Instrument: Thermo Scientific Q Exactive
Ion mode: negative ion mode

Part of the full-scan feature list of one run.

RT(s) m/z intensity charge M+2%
75 315.181 2.0e5 - -
75 240.106 1.8e5 - -
75 271.119 1.7e5 - -
75 287.150 1.4e5 - -
75 257.103 1.3e5 - -
75 243.160 1.3e5 - -
75 207.139 1.0e5 - -
75 373.187 1.0e5 - -
75 216.106 9.5e4 - -
75 205.108 9.2e4 - -
75 142.051 9.2e4 - -
75 156.067 7.9e4 - -
76 161.082 3.5e5 - -
76 203.092 3.4e5 - -
76 454.188 3.2e5 - -
76 201.113 2.5e5 - -
76 275.150 2.4e5 - -
76 314.946 1.9e5 - -
76 231.124 1.4e5 - -
76 94.972 1.4e5 - -
76 224.023 1.3e5 - -
76 146.046 1.1e5 - -
76 186.077 1.0e5 - -
76 407.229 9.6e4 - -
76 219.124 9.2e4 - -
76 365.182 9.1e4 - -
76 202.072 8.7e4 - -
76 153.031 8.1e4 - -
76 263.114 7.4e4 - -
76 173.082 3.5e5 - -
76 157.051 3.2e5 - -
76 147.066 2.6e5 - -
76 412.192 2.6e5 - -
76 191.092 2.4e5 - -
76 220.996 1.6e5 - -
76 115.921 1.3e5 - -
76 215.129 1.2e5 - -
76 182.922 1.2e5 - -
76 112.015 1.0e5 - -
76 159.869 9.7e4 - -
76 160.061 8.3e4 - -
76 137.991 8.2e4 - -
76 152.035 7.7e4 - -
76 154.087 7.4e4 - -
76 78.959 7.0e4 - -
76 147.030 6.9e4 - -
77 180.923 3.2e5 - -
77 127.997 2.4e5 - -
77 133.051 2.2e5 - -
77 149.945 2.0e5 - -
77 173.956 1.3e5 - -
77 169.051 1.2e5 - -
77 287.114 1.1e5 - -
77 185.045 9.0e4 - -
77 203.056 8.8e4 - -
77 123.009 7.8e4 - -
78 236.971 2.5e5 - -
78 187.061 2.4e5 - -
78 164.035 1.9e5 - -
78 157.871 1.5e5 - -
78 143.035 1.2e5 - -
78 213.113 1.2e5 - -
78 77.015 8.9e4 - -
78 227.092 8.4e4 - -
78 164.072 8.2e4 - -
78 166.051 8.1e4 - -
78 199.061 8.0e4 - -
78 463.012 7.5e4 - -
78 154.051 6.9e4 - -
78 172.062 6.3e4 - -
78 219.087 2.9e5 - -
78 171.958 2.7e5 - -
78 148.906 2.6e5 - -
78 189.077 2.0e5 - -
78 153.982 1.9e5 - -
78 381.009 1.8e5 - -
78 72.993 1.5e5 - -
78 345.016 1.5e5 - -
78 197.082 1.1e5 - -
78 286.974 8.9e4 - -
78 155.083 8.4e4 - -
78 410.987 6.8e4 - -
78 88.998 6.0e4 - -
79 176.817 2.5e5 - -
79 283.029 1.9e5 - -
79 161.045 1.3e5 - -
79 103.957 1.3e5 - -
79 180.813 1.0e5 - -
79 146.054 9.8e4 - -
79 76.012 9.1e4 - -
79 232.975 8.6e4 - -
79 126.936 8.0e4 - -
79 127.015 7.6e4 - -
79 368.977 7.0e4 - -
79 170.082 6.6e4 - -
79 172.106 6.5e4 - -
79 273.098 6.2e4 - -
79 128.933 6.1e4 - -
79 149.045 5.7e4 - -
79 178.815 3.4e5 - -
79 114.936 2.8e5 - -
79 116.035 2.5e5 - -
79 157.872 2.5e5 - -
79 169.850 2.2e5 - -
79 239.033 1.9e5 - -
79 167.851 1.6e5 - -
79 130.051 1.6e5 - -
79 387.026 1.4e5 - -
79 90.028 1.4e5 - -
79 131.035 1.3e5 - -
79 168.067 1.1e5 - -
79 153.056 9.0e4 - -
79 180.030 7.8e4 - -
79 352.945 6.5e4 - -
79 108.022 6.3e4 - -
79 165.067 5.5e4 - -
80 203.023 3.2e5 - -
80 158.082 1.6e5 - -
80 116.935 1.3e5 - -
80 172.098 1.3e5 - -
80 118.030 9.6e4 - -
80 136.991 7.4e4 - -
80 88.040 6.0e4 - -
80 165.056 5.9e4 - -
80 168.030 5.9e4 - -
81 117.019 2.3e5 - -
81 98.949 2.1e5 - -
81 200.986 2.0e5 - -
81 246.008 2.0e5 - -
81 115.004 1.7e5 - -
81 144.067 1.4e5 - -
81 92.034 1.2e5 - -
81 235.974 1.1e5 - -
81 166.014 1.1e5 - -
81 100.926 1.0e5 - -
81 125.036 1.0e5 - -
81 275.046 9.1e4 - -
81 215.010 8.2e4 - -
81 202.026 2.7e5 - -
81 178.051 1.2e5 - -
81 144.916 8.6e4 - -
81 205.072 8.3e4 - -
81 142.917 8.0e4 - -
81 157.994 7.6e4 - -
81 174.987 7.1e4 - -
81 74.988 5.6e4 - -
81 123.045 5.3e4 - -
81 125.055 5.2e4 - -
81 326.111 4.9e4 - -
81 841.579 4.9e4 - -
81 243.992 4.5e4 - -
82 144.045 2.2e5 - -
82 393.278 1.5e5 - -
82 514.284 1.4e5 - -
82 182.009 8.8e4 - -
82 429.166 5.6e4 - -
83 183.005 1.6e5 - -
83 427.169 1.6e5 - -
83 121.944 1.2e5 - -
83 187.861 8.6e4 - -
83 84.022 5.1e4 - -
83 143.023 4.7e4 - -
83 165.837 3.3e5 - -
83 266.804 7.8e4 - -
83 86.025 6.1e4 - -
83 228.160 4.6e4 - -
83 90.019 4.4e4 - -
84 191.859 3.0e5 - -
84 136.862 2.2e5 - -
84 143.868 1.6e5 - -
84 219.855 1.6e5 - -
84 191.857 1.6e5 - -
84 268.801 1.4e5 - -
84 221.852 1.4e5 - -
84 173.829 1.3e5 - -
84 145.866 1.2e5 - -
84 270.798 7.5e4 - -
84 158.863 6.8e4 - -
84 145.864 6.1e4 - -
84 75.029 4.5e4 - -
85 203.799 3.4e5 - -
85 151.874 3.1e5 - -
85 138.860 1.3e5 - -
85 166.994 7.7e4 - -
85 157.864 7.1e4 - -
85 177.845 6.1e4 - -
85 210.931 5.9e4 - -
85 167.038 5.6e4 - -
85 395.274 5.3e4 - -
85 201.894 4.3e4 - -
85 173.842 2.4e5 - -
85 121.031 2.0e5 - -
85 170.848 1.3e5 - -
85 177.837 8.3e4 - -
85 253.217 4.3e4 - -
86 214.988 1.0e5 - -
86 206.975 8.1e4 - -
86 208.845 6.3e4 - -
86 178.834 5.2e4 - -
86 261.098 4.6e4 - -
86 186.925 2.5e5 - -
86 175.840 2.4e5 - -
86 171.831 1.8e5 - -
86 162.906 7.2e4 - -
86 170.829 6.0e4 - -
86 178.978 5.3e4 - -
86 127.874 4.7e4 - -
87 168.832 3.2e5 - -
87 197.898 2.5e5 - -
87 195.900 2.0e5 - -
87 333.091 1.7e5 - -
87 138.890 1.4e5 - -
87 152.884 1.4e5 - -
87 192.049 1.3e5 - -
87 152.937 1.2e5 - -
87 199.897 1.1e5 - -
87 180.860 1.1e5 - -
87 179.955 1.1e5 - -
87 176.981 9.2e4 - -
87 170.911 8.6e4 - -
87 210.842 7.9e4 - -
87 276.978 7.8e4 - -
87 97.965 6.7e4 - -
87 234.802 6.6e4 - -
87 178.859 6.3e4 - -
87 429.166 5.6e4 - -
87 226.996 4.6e4 - -
87 250.048 3.9e4 - -
87 126.905 2.5e5 - -
87 166.833 2.0e5 - -
87 150.887 1.3e5 - -
87 227.023 1.2e5 - -
87 330.919 1.1e5 - -
87 96.960 7.9e4 - -
87 177.860 6.8e4 - -
87 428.186 6.4e4 - -
87 173.004 6.2e4 - -
87 319.056 5.3e4 - -
87 193.108 5.1e4 - -
88 192.959 3.5e5 - -
88 132.886 1.8e5 - -
88 168.914 1.3e5 - -
88 194.956 1.1e5 - -
88 154.934 8.4e4 - -
88 188.035 7.9e4 - -
88 162.772 7.0e4 - -
88 208.935 3.4e4 - -
89 252.942 2.0e5 - -
89 248.973 9.9e4 - -
89 194.906 6.9e4 - -
89 182.046 4.7e4 - -
89 159.056 3.7e4 - -
89 139.076 3.6e4 - -
89 216.985 3.5e4 - -
89 174.861 5.4e4 - -
89 317.059 5.1e4 - -
89 251.945 4.7e4 - -
89 144.075 4.0e4 - -
90 141.070 3.5e5 - -
90 130.996 2.7e5 - -
90 130.957 1.1e5 - -
90 102.056 3.3e4 - -
90 215.051 3.2e4 - -
90 131.890 6.7e4 - -
90 120.035 5.2e4 - -
90 156.998 4.5e4 - -
90 159.030 4.2e4 - -
90 841.578 4.1e4 - -
90 191.056 3.3e4 - -
91 132.946 5.6e4 - -
91 258.921 4.7e4 - -
91 276.932 3.9e4 - -
91 212.970 3.0e4 - -
92 254.939 6.6e4 - -
92 172.106 3.8e4 - -
92 147.066 3.3e4 - -
92 112.972 3.4e4 - -
92 133.887 3.2e4 - -
93 144.870 1.6e5 - -
93 197.958 1.2e5 - -
93 199.954 4.0e4 - -
93 327.233 3.2e4 - -
93 134.884 3.0e4 - -
93 130.944 4.8e4 - -
93 816.531 3.6e4 - -
94 146.867 1.7e5 - -
94 99.009 8.1e4 - -
94 129.893 6.8e4 - -
94 169.017 6.0e4 - -
94 134.845 5.0e4 - -
95 148.864 6.1e4 - -
95 197.118 3.4e4 - -
96 141.071 2.6e5 - -
96 82.030 8.0e4 - -
96 95.952 3.1e4 - -
98 141.070 2.3e5 - -
99 129.006 7.8e4 - -
100 160.908 5.4e4 - -
101 160.777 4.5e4 - -
101 162.773 4.0e4 - -
103 197.898 7.0e4 - -
103 195.900 5.8e4 - -
103 160.908 4.0e4 - -
108 271.835 3.6e4 - -
109 259.816 2.7e5 - -
109 179.842 6.0e4 - -
109 269.838 3.6e4 - -
110 219.845 1.2e5 - -
110 258.819 5.1e4 - -
110 256.822 4.7e4 - -
110 253.827 4.4e4 - -
110 299.829 4.1e4 - -
110 120.987 3.9e4 - -
110 301.826 4.1e4 - -
110 86.025 3.6e4 - -
111 221.842 8.2e4 - -
111 223.849 4.1e4 - -
111 263.852 3.7e4 - -
112 106.041 8.7e4 - -
112 105.046 3.0e4 - -
112 116.004 5.8e4 - -
112 181.135 5.7e4 - -
112 519.347 4.6e4 - -
112 118.001 3.9e4 - -
112 123.949 3.4e4 - -
113 186.104 3.1e5 1 -
113 140.976 2.1e5 - -
113 142.973 2.0e5 - -
113 195.976 1.5e5 - -
113 301.217 1.4e5 - -
113 459.327 1.3e5 1 -
113 193.979 1.1e5 - -
113 215.051 1.0e5 - -
113 118.918 8.8e4 - -
113 87.973 8.0e4 - -
113 218.031 7.2e4 - -
113 197.973 7.1e4 - -
113 144.970 6.7e4 - -
113 89.970 5.8e4 - -
113 219.027 5.1e4 - -
113 339.200 4.9e4 - -
113 206.942 3.8e4 - -
113 95.050 3.3e4 - -
114 325.184 3.3e5 1 23
114 116.929 3.3e5 - -
114 299.202 2.2e5 - -
114 159.939 1.1e5 - -
114 200.961 7.7e4 - -
114 295.264 7.2e4 - -
114 204.942 4.8e4 - -
114 185.155 3.7e4 - -
114 137.061 3.4e4 - -
114 208.986 3.4e5 - -
114 297.153 2.4e5 - -
114 126.905 2.2e5 - -
114 139.998 2.2e5 - -
114 341.137 2.1e5 - -
114 281.249 1.9e5 - -
114 176.961 1.9e5 - -
114 399.179 1.6e5 - -
114 411.179 1.1e5 - -
114 173.968 1.1e5 - -
114 210.983 1.0e5 - -
114 397.164 8.5e4 - -
114 94.965 6.7e4 - -
114 196.011 6.4e4 - -
114 236.096 5.5e4 - -
114 269.249 4.7e4 - -
114 363.203 4.1e4 - -
114 117.929 3.5e4 - -
115 347.153 3.5e5 - -
115 243.009 3.4e5 - -
115 602.346 3.2e5 1 -
115 582.378 3.2e5 1 -
115 95.025 3.0e5 - -
115 578.302 2.8e5 1 33
115 297.244 2.6e5 - -
115 558.333 2.6e5 1 -
115 221.155 2.6e5 - -
115 199.170 2.5e5 - -
115 265.075 2.5e5 - -
115 334.056 2.4e5 - -
115 271.228 2.4e5 - -
115 259.119 2.4e5 - -
115 241.073 2.3e5 - -
115 333.092 2.2e5 - -
115 205.035 2.2e5 - -
115 578.346 2.1e5 1 -
115 269.212 2.1e5 - -
115 430.390 2.1e5 - -
115 192.049 2.0e5 - -
115 319.176 2.0e5 - -
115 273.134 2.0e5 - -
115 331.176 1.9e5 - -
115 213.150 1.9e5 - -
115 554.302 1.8e5 - -
115 356.104 1.7e5 - -
115 317.161 1.7e5 - -
115 278.153 1.7e5 - -
115 442.144 1.6e5 - -
